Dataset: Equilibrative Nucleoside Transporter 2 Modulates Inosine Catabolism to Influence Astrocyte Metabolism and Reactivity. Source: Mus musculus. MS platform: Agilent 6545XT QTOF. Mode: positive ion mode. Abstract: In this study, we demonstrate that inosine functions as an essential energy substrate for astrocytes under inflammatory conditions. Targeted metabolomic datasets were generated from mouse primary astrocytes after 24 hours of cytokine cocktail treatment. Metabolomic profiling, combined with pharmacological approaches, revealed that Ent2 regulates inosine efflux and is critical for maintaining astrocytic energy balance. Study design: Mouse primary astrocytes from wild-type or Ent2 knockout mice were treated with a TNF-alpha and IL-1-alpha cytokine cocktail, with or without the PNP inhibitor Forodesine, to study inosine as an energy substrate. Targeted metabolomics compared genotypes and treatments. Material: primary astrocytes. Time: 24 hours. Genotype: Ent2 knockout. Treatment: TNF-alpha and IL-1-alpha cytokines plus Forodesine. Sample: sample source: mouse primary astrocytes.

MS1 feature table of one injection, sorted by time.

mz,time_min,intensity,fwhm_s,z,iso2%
1218.678,3.45,3.0e2,16,-,-
1412.633,3.48,3.6e2,16,-,-
1314.657,3.49,3.5e2,16,-,-
1118.705,3.50,1.4e3,21,-,-
1214.682,3.50,6.0e2,21,-,-
1215.682,3.56,3.8e2,19,-,-
1166.692,3.56,3.7e2,17,-,-
632.818,3.57,2.7e2,6,-,-
1216.681,3.59,8.2e2,20,-,-
1167.691,3.63,3.7e2,17,-,-
1119.705,3.64,5.2e2,20,-,-
808.801,3.74,8.1e2,5,-,-
1200.708,3.74,3.0e2,4,-,-
1002.755,3.76,8.3e2,5,-,-
906.777,3.76,8.2e2,5,-,-
806.803,3.77,1.6e3,5,-,-
904.778,3.78,1.2e3,5,-,-
1004.755,3.78,6.4e2,5,-,-
1102.730,3.78,4.4e2,5,-,-
1100.731,3.78,4.4e2,5,-,-
790.829,3.79,1.3e3,3,-,-
596.875,3.79,1.2e3,2,-,-
888.805,3.79,1.1e3,4,-,-
416.894,3.79,1.1e3,5,-,-
792.827,3.79,6.7e2,3,-,-
890.804,3.79,5.6e2,2,-,-
694.850,3.79,5.5e2,3,-,-
774.855,3.80,1.4e3,2,-,-
498.897,3.80,1.3e3,1,-,-
302.944,3.81,1.4e3,2,-,-
160.901,3.81,9.8e2,2,-,-
956.967,3.82,1.6e3,2,-,-
1038.970,3.82,8.7e2,2,-,-
1120.973,3.82,7.3e2,4,-,-
1202.974,3.83,3.9e2,4,-,-
1104.999,3.84,1.0e3,3,1,-
974.007,3.84,4.5e2,2,-,-
981.994,3.84,2.8e2,2,-,-
1171.028,3.85,9.6e2,3,-,-
933.006,3.85,3.9e2,2,-,-
1089.025,3.86,1.4e3,3,1,-
1187.002,3.86,6.5e2,3,-,-
1253.028,3.86,3.4e2,2,-,-
1022.996,3.87,1.6e3,4,-,-
702.972,3.87,1.4e3,2,-,-
784.975,3.87,1.4e3,2,-,-
620.970,3.87,1.3e3,3,-,-
866.977,3.87,1.1e3,2,-,-
948.980,3.87,9.9e2,4,-,-
1112.984,3.87,5.1e2,2,-,-
1030.983,3.87,4.6e2,3,-,-
800.949,3.88,1.5e3,2,-,-
718.947,3.88,1.5e3,2,-,-
456.965,3.88,1.5e3,2,-,-
882.951,3.88,1.3e3,2,-,-
964.954,3.88,9.4e2,2,-,-
374.962,3.88,6.0e2,3,-,-
808.936,3.88,1.3e3,2,-,-
734.920,3.88,1.1e3,3,-,-
742.907,3.88,1.1e3,2,-,-
890.938,3.88,1.1e3,2,-,-
816.922,3.88,1.0e3,2,-,-
898.925,3.88,9.7e2,2,-,-
906.912,3.88,7.8e2,2,-,-
824.909,3.88,7.7e2,2,-,-
832.897,3.88,7.7e2,2,-,-
122.965,3.88,3.6e2,2,-,-
652.918,3.89,1.4e3,3,-,-
644.931,3.89,1.3e3,3,-,-
750.894,3.89,1.1e3,2,-,-
390.936,3.89,1.0e3,3,-,-
398.923,3.89,1.0e3,3,-,-
668.891,3.89,9.7e2,3,-,-
660.905,3.89,8.5e2,3,-,-
676.878,3.89,7.3e2,3,-,-
758.881,3.89,6.8e2,3,-,-
848.871,3.89,4.7e2,2,-,-
482.924,3.89,3.9e2,2,-,-
488.912,3.90,1.6e3,3,-,-
586.889,3.90,1.0e3,4,-,-
578.902,3.90,1.0e3,3,-,-
414.896,3.90,6.9e2,3,-,-
406.908,3.90,6.5e2,4,-,-
684.866,3.90,6.4e2,2,-,-
766.868,3.90,6.2e2,2,-,-
692.852,3.90,6.1e2,3,-,-
528.904,3.90,5.4e2,2,-,-
774.854,3.90,5.3e2,2,-,-
242.961,3.90,4.8e2,3,-,-
430.927,3.90,4.7e2,3,-,-
872.831,3.90,3.8e2,2,-,-
700.840,3.90,3.7e2,2,-,-
572.914,3.90,2.9e2,2,-,-
234.917,3.91,1.5e3,3,-,-
78.956,3.91,1.3e3,6,-,-
146.926,3.91,1.0e3,6,-,-
496.899,3.91,1.0e3,3,-,-
504.886,3.91,9.8e2,4,-,-
594.876,3.91,7.9e2,3,-,-
602.862,3.91,6.8e2,4,-,-
512.874,3.91,6.6e2,4,-,-
528.846,3.91,5.8e2,4,-,-
326.905,3.91,5.7e2,3,-,-
84.964,3.91,5.5e2,3,-,-
266.922,3.91,5.5e2,4,-,-
422.883,3.91,4.8e2,3,-,-
708.826,3.91,4.7e2,3,-,-
544.878,3.91,4.2e2,2,-,-
618.836,3.91,2.9e2,2,-,-
536.833,3.91,2.4e2,2,-,-
340.881,3.92,1.4e3,4,-,-
332.894,3.92,1.1e3,4,-,-
430.870,3.92,6.4e2,4,-,-
610.849,3.92,5.6e2,2,-,-
520.860,3.92,5.5e2,4,-,-
318.918,3.92,5.2e2,4,-,-
364.898,3.92,2.8e2,2,-,-
348.868,3.93,1.2e3,5,-,-
282.896,3.93,5.8e2,4,-,-
446.844,3.93,5.8e2,5,-,-
462.875,3.93,5.0e2,3,-,-
626.823,3.93,4.5e2,3,-,-
274.909,3.93,4.3e2,2,-,-
446.902,3.93,4.3e2,3,-,-
486.838,3.93,3.6e2,2,-,-
258.935,3.93,3.3e2,2,-,-
560.852,3.93,3.1e2,2,-,-
422.105,3.93,6.2e2,3,-,-
544.821,3.93,4.3e2,3,-,-
250.891,3.93,4.3e2,5,-,-
298.871,3.93,4.0e2,4,-,-
375.098,3.93,3.7e2,2,-,-
462.818,3.93,3.5e2,4,-,-
478.848,3.93,3.0e2,2,-,-
296.065,3.94,1.5e3,3,-,-
364.842,3.94,1.0e3,5,-,-
266.865,3.94,7.5e2,10,-,-
420.808,3.94,3.7e2,4,-,-
356.855,3.94,3.1e2,3,-,-
224.986,3.95,6.2e2,2,-,-
96.928,3.95,6.2e2,7,-,-
380.816,3.96,5.9e2,7,-,-
228.995,3.96,5.2e2,5,-,-
404.834,3.96,3.4e2,3,-,-
306.857,3.97,4.8e2,10,-,-
388.860,3.97,2.8e2,4,-,-
444.768,3.97,2.5e2,7,-,-
322.831,3.98,7.0e2,13,-,-
372.829,3.98,2.4e2,4,-,-
282.839,3.98,9.5e2,12,-,-
130.050,4.01,1.5e3,7,-,-
388.802,4.01,3.9e2,10,-,-
260.944,4.01,3.2e2,4,-,-
350.934,4.01,2.7e2,2,-,-
244.969,4.02,7.4e2,6,-,-
56.049,4.02,3.3e2,5,-,-
140.126,4.04,3.3e2,5,-,-
210.196,4.04,3.2e2,6,-,-
338.805,4.05,9.7e2,11,-,-
460.743,4.05,4.1e2,7,-,-
404.776,4.06,6.9e2,12,-,-
86.060,4.07,5.9e2,3,-,-
422.749,4.07,3.2e2,4,-,-
186.197,4.08,2.9e2,6,-,-
101.060,4.10,7.3e2,6,-,-
236.930,4.10,4.4e2,5,-,-
214.948,4.11,1.5e3,7,-,-
198.973,4.11,5.0e2,5,-,-
314.786,4.11,2.7e2,5,-,-
258.974,4.13,2.9e2,4,-,-
199.036,4.13,1.0e3,6,-,-
252.904,4.13,9.2e2,5,-,-
268.878,4.13,4.3e2,5,-,-
575.149,4.13,4.2e2,3,-,-
207.206,4.13,4.1e2,4,-,-
60.081,4.13,3.3e2,3,-,-
322.062,4.14,1.4e3,7,-,-
523.198,4.14,1.2e3,3,-,-
71.073,4.14,6.1e2,6,-,-
561.153,4.14,5.2e2,4,-,-
321.066,4.14,4.8e2,5,-,-
300.812,4.14,2.3e2,3,-,-
283.109,4.15,1.1e3,5,-,-
404.130,4.15,1.1e3,7,-,-
399.042,4.15,8.1e2,6,-,-
361.087,4.15,7.3e2,7,-,-
240.099,4.15,6.4e2,6,-,-
306.088,4.15,5.8e2,6,-,-
336.087,4.15,3.1e2,4,-,-
384.065,4.16,8.6e2,5,-,-
80.974,4.16,5.1e2,6,-,-
386.119,4.16,4.6e2,6,-,-
441.090,4.16,4.2e2,6,-,-
324.059,4.17,3.1e2,3,-,-
448.074,4.18,8.8e2,3,-,-
255.218,4.18,8.8e2,15,-,-
426.112,4.18,5.2e2,5,-,-
432.099,4.18,3.7e2,2,-,-
370.244,4.18,3.2e2,5,-,-
228.927,4.18,8.2e2,3,-,-
